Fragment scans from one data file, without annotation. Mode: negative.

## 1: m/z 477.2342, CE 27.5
m/z:
58.0047; 59.0125; 71.0125; 73.0282; 81.0333; 83.0126; 85.0283; 89.0232; 99.0440; 101.0232; 113.0234; 115.0390; 119.0337; 125.0231; 131.0340; 143.0340; 149.0446; 161.0446; 193.1591; 237.1495; 255.1598; 477.2344
rel. int.:
3; 100; 54; 99; 6; 29; 6; 10; 8; 80; 14; 6; 5; 3; 5; 6; 5; 16; 27; 9; 7; 37

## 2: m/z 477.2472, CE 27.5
m/z:
59.0125; 61.9871; 71.0126; 78.9577; 85.0282; 101.0230; 127.0354; 160.9718; 183.1381; 241.1284; 241.1803; 249.1111; 253.0925; 267.1106; 325.8782; 328.8904; 356.1409; 361.0363; 411.8838; 415.2319; 459.2237; 460.2273
rel. int.:
100; 40; 18; 10; 10; 15; 9; 8; 31; 12; 46; 45; 10; 32; 8; 8; 8; 8; 8; 15; 41; 17

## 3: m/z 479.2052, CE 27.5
m/z:
57.0334; 59.0125; 61.9869; 71.0124; 78.9578; 101.0228; 110.9841; 152.9949; 167.0111; 167.1435; 185.0215; 193.1590; 223.2059; 249.1859; 267.1964; 268.2000; 275.1651; 293.1758; 294.1786; 311.1863; 312.1903; 479.2046
rel. int.:
1; 6; 2; 1; 13; 1; 8; 9; 4; 2; 9; 1; 3; 8; 100; 10; 10; 40; 3; 73; 7; 63

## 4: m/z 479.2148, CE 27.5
m/z:
59.0126; 71.0126; 73.0392; 88.0393; 115.0025; 129.1026; 132.0293; 146.0596; 164.0702; 167.0558; 186.1241; 207.1008; 224.1269; 225.1116; 241.1335; 243.1219; 315.1824; 333.1932; 363.2047; 364.1870; 435.2206; 479.2115
rel. int.:
21; 33; 10; 19; 38; 20; 24; 9; 10; 9; 49; 8; 8; 10; 7; 10; 22; 26; 26; 43; 7; 100

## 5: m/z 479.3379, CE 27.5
m/z:
55.0177; 57.0331; 59.0124; 68.8932; 72.9918; 73.0281; 85.0282; 87.0073; 92.1193; 101.0232; 123.0079; 129.0186; 166.8259; 220.1580; 407.3121; 417.3374; 419.3166; 420.3191; 435.3483; 461.3264; 479.3377
rel. int.:
2; 4; 8; 2; 5; 2; 57; 2; 2; 4; 2; 11; 2; 3; 4; 7; 22; 3; 3; 8; 100

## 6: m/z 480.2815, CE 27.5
m/z:
57.0168; 61.9871; 78.9579; 152.9949; 240.8408; 245.0422; 255.2325; 283.2641
rel. int.:
1; 100; 2; 1; 1; 1; 1; 1

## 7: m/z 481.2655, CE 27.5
m/z:
55.0176; 57.0332; 58.0047; 59.0125; 71.0125; 72.9919; 73.0282; 83.0126; 85.0283; 87.0074; 89.0232; 95.0127; 99.0075; 101.0232; 113.0234; 119.0340; 143.0342; 161.0448; 179.0557; 319.2126; 320.2153; 481.2654
rel. int.:
8; 5; 4; 74; 79; 7; 19; 14; 34; 5; 42; 5; 8; 100; 35; 20; 6; 17; 6; 46; 4; 59

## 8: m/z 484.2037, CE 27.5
m/z:
59.0125; 61.9870; 71.0126; 73.0283; 85.0284; 101.0233; 249.1109; 277.1664; 278.1703; 291.1812; 292.1856; 424.2267
rel. int.:
6; 100; 2; 1; 1; 3; 1; 1; 1; 1; 1; 3

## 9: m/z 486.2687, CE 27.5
m/z:
59.0125; 88.0392; 147.0806; 149.0960; 161.0968; 163.1121; 187.1120; 279.1391; 309.2228; 337.2176; 338.2211; 486.2687
rel. int.:
1; 54; 2; 1; 2; 3; 2; 2; 2; 100; 13; 9

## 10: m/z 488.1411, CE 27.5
m/z:
57.0333; 59.0126; 61.9870; 71.0125; 99.0440; 101.0232; 125.0234; 161.0447
rel. int.:
28; 7; 100; 6; 21; 7; 12; 11

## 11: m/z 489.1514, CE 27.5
m/z:
59.0125; 71.0125; 73.0281; 83.0126; 85.0281; 87.0075; 111.0077; 113.0232; 115.0026; 139.0028; 157.0134; 175.0240; 176.0275; 226.1224; 269.1295; 313.1202; 343.1303; 371.1245; 409.1403; 427.1511; 429.1303; 489.1518
rel. int.:
16; 17; 2; 5; 2; 30; 6; 2; 56; 13; 27; 100; 5; 3; 13; 11; 3; 8; 8; 10; 4; 3

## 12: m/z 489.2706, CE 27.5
m/z:
57.0332; 59.0125; 61.9870; 71.0126; 85.0285; 89.0233; 97.0647; 99.0442; 101.0229; 113.0232; 119.0340; 171.1017; 182.0610; 183.0431; 183.1387; 185.1181; 211.1332; 229.1443; 291.1953; 327.2177; 328.2209; 489.2711
rel. int.:
5; 43; 8; 12; 5; 7; 4; 4; 5; 4; 3; 8; 3; 3; 5; 4; 20; 14; 6; 100; 11; 33

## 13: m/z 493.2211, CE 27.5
m/z:
59.0124; 61.9867; 78.9578; 110.9842; 121.0282; 122.0360; 167.0104; 167.1435; 185.0211; 193.1588; 207.1745; 249.1858; 250.1883; 275.1657; 276.1686; 281.2118; 293.1758; 294.1787; 307.1913; 325.2020; 326.2056; 493.2203
rel. int.:
3; 3; 29; 21; 2; 2; 31; 4; 7; 4; 2; 37; 4; 26; 2; 7; 82; 9; 3; 100; 11; 61

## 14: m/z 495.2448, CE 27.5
m/z:
57.0333; 59.0125; 61.9871; 71.0126; 73.0282; 83.0127; 85.0283; 89.0232; 99.0075; 101.0233; 103.0387; 113.0234; 125.0235; 161.0446; 163.0610; 197.1177; 215.1283; 253.0925; 289.1658; 290.1689; 435.2233; 436.2269
rel. int.:
5; 64; 5; 58; 24; 13; 26; 9; 10; 48; 5; 24; 6; 17; 5; 6; 13; 4; 66; 7; 100; 15

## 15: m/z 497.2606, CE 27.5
m/z:
55.0176; 57.0331; 59.0125; 61.9870; 71.0126; 72.9919; 73.0282; 83.0127; 85.0283; 89.0232; 96.9592; 99.0074; 101.0232; 113.0233; 125.0236; 143.0339; 159.0292; 161.0447; 291.1815; 292.1833; 437.2393; 438.2432
rel. int.:
3; 3; 60; 6; 32; 2; 17; 13; 19; 3; 2; 5; 44; 13; 2; 2; 3; 9; 78; 6; 100; 11

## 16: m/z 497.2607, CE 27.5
m/z:
55.0175; 57.0331; 59.0125; 61.9871; 71.0126; 72.9918; 73.0282; 83.0126; 85.0282; 89.0231; 95.0128; 97.0282; 99.0074; 101.0232; 103.0389; 113.0233; 159.0287; 161.0447; 291.1813; 292.1844; 437.2390; 438.2423
rel. int.:
2; 4; 55; 5; 39; 3; 19; 15; 23; 5; 3; 2; 5; 47; 3; 17; 3; 14; 71; 7; 100; 14

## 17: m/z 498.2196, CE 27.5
m/z:
59.0125; 61.9870; 71.0126; 89.0232; 101.0235; 113.0235; 119.0345; 130.0866; 292.1909; 336.1824; 435.2235
rel. int.:
5; 100; 3; 3; 2; 1; 1; 2; 1; 1; 3

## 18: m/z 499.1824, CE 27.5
m/z:
57.0332; 58.0365; 59.0125; 61.9869; 71.0125; 73.0284; 83.0125; 85.0282; 89.0231; 99.0440; 101.0232; 113.0233; 125.0234; 135.0440; 161.0444; 163.0392; 164.0424; 178.0627; 179.0665; 193.0863; 194.0892; 355.1787
rel. int.:
99; 3; 17; 5; 7; 2; 2; 3; 2; 53; 17; 4; 14; 8; 4; 87; 6; 73; 5; 100; 7; 6

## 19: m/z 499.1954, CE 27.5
m/z:
57.0332; 59.0125; 61.9870; 71.0127; 73.0282; 85.0283; 89.0232; 96.9591; 101.0233; 113.0236; 125.0235; 149.0444; 165.1281; 183.1384; 184.1432; 191.0552; 227.1286; 301.1657; 302.1678; 355.9866; 463.2182; 499.1965
rel. int.:
9; 24; 21; 19; 5; 6; 12; 20; 10; 5; 5; 5; 6; 100; 6; 5; 8; 99; 9; 5; 18; 14

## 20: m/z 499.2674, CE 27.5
m/z:
59.0125; 60.0159; 78.9577; 152.9949; 171.0055; 209.1183; 225.2222; 227.0329; 245.0435; 271.2279; 272.2313; 455.1674; 499.2678
rel. int.:
72; 1; 12; 15; 3; 2; 1; 2; 7; 100; 9; 1; 33

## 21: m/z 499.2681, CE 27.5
m/z:
59.0125; 60.0157; 74.0234; 78.9577; 128.0343; 143.0449; 152.9949; 171.0056; 209.1180; 225.2212; 227.0321; 245.0435; 253.2146; 271.2279; 272.2313; 306.0778; 455.1696; 499.2682
rel. int.:
71; 1; 1; 12; 2; 2; 17; 3; 3; 1; 2; 7; 1; 100; 10; 1; 2; 29

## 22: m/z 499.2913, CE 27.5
m/z:
59.0125; 60.0158; 71.0125; 73.0282; 85.0284; 89.0231; 95.0126; 101.0230; 113.0234; 119.0343; 161.0446; 271.2272; 277.2171; 278.2210; 291.2320; 319.2271
rel. int.:
100; 1; 4; 1; 2; 2; 1; 3; 5; 1; 1; 1; 82; 8; 3; 2

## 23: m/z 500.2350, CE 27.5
m/z:
59.0125; 61.9870; 70.0178; 71.0126; 75.0075; 85.0285; 89.0233; 96.9585; 100.0393; 101.0232; 111.0076; 113.0239; 119.0339; 161.0446; 296.0895; 301.2378; 338.1248
rel. int.:
24; 100; 5; 5; 2; 2; 2; 1; 2; 2; 1; 2; 1; 2; 1; 1; 1

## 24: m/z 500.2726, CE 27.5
m/z:
57.0333; 58.0285; 74.0234; 99.0440; 111.0076; 115.0500; 129.1023; 139.0866; 165.0183; 168.1134; 173.0090; 173.0919; 180.0423; 186.1243; 195.0656; 200.1398; 210.1243; 228.1350; 313.2244; 456.2462; 457.2496; 500.2727
rel. int.:
5; 4; 21; 5; 10; 3; 25; 4; 5; 9; 4; 5; 8; 8; 13; 19; 29; 17; 9; 100; 15; 15

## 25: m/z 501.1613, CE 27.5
m/z:
59.0125; 71.0126; 85.0284; 89.0232; 101.0232; 111.0077; 113.0233; 115.0026; 119.0340; 133.1011; 135.1170; 154.9973; 161.0965; 173.0083; 179.0555; 179.1071; 180.1107; 203.1072; 221.1182; 223.0972; 224.1006; 385.1500
rel. int.:
15; 30; 6; 10; 7; 25; 9; 19; 4; 3; 9; 3; 20; 10; 3; 70; 4; 8; 3; 100; 7; 20

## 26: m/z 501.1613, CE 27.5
m/z:
59.0125; 71.0126; 85.0282; 89.0232; 101.0232; 111.0076; 113.0233; 115.0027; 119.0339; 133.1017; 135.1169; 159.0811; 161.0963; 173.0083; 179.0560; 179.1070; 180.1105; 203.1071; 223.0971; 224.1008; 385.1505; 386.1546
rel. int.:
15; 25; 5; 10; 6; 12; 7; 15; 4; 3; 10; 4; 23; 6; 3; 65; 5; 7; 100; 7; 27; 3

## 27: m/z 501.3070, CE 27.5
m/z:
59.0125; 71.0127; 85.0285; 89.0232; 101.0231; 113.0233; 119.0340; 161.0449; 279.2329; 280.2363; 293.2475; 321.2445
rel. int.:
100; 4; 2; 2; 4; 5; 2; 2; 85; 9; 3; 2

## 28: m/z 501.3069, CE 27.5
m/z:
57.0333; 59.0126; 71.0125; 73.0283; 83.0125; 85.0284; 87.0073; 87.0438; 89.0233; 95.0127; 99.0074; 99.0439; 101.0233; 113.0235; 119.0340; 125.0235; 143.0341; 159.0287; 161.0447; 179.0552; 339.2535; 501.3069
rel. int.:
15; 100; 72; 13; 8; 24; 6; 7; 35; 6; 7; 8; 53; 25; 17; 6; 7; 6; 17; 9; 18; 70

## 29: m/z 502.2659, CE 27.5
m/z:
61.9870; 69.5047
rel. int.:
100; 3

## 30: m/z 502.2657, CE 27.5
m/z:
59.0122; 61.9870; 78.9577; 136.0515; 152.9611; 267.2335
rel. int.:
1; 100; 1; 1; 1; 5

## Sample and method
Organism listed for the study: Polygonatum cyrtonema
MS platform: Q Exactive
Study: Reference metabolome of Polygonatum cyrtonema, several tissues, redundant spectra removed
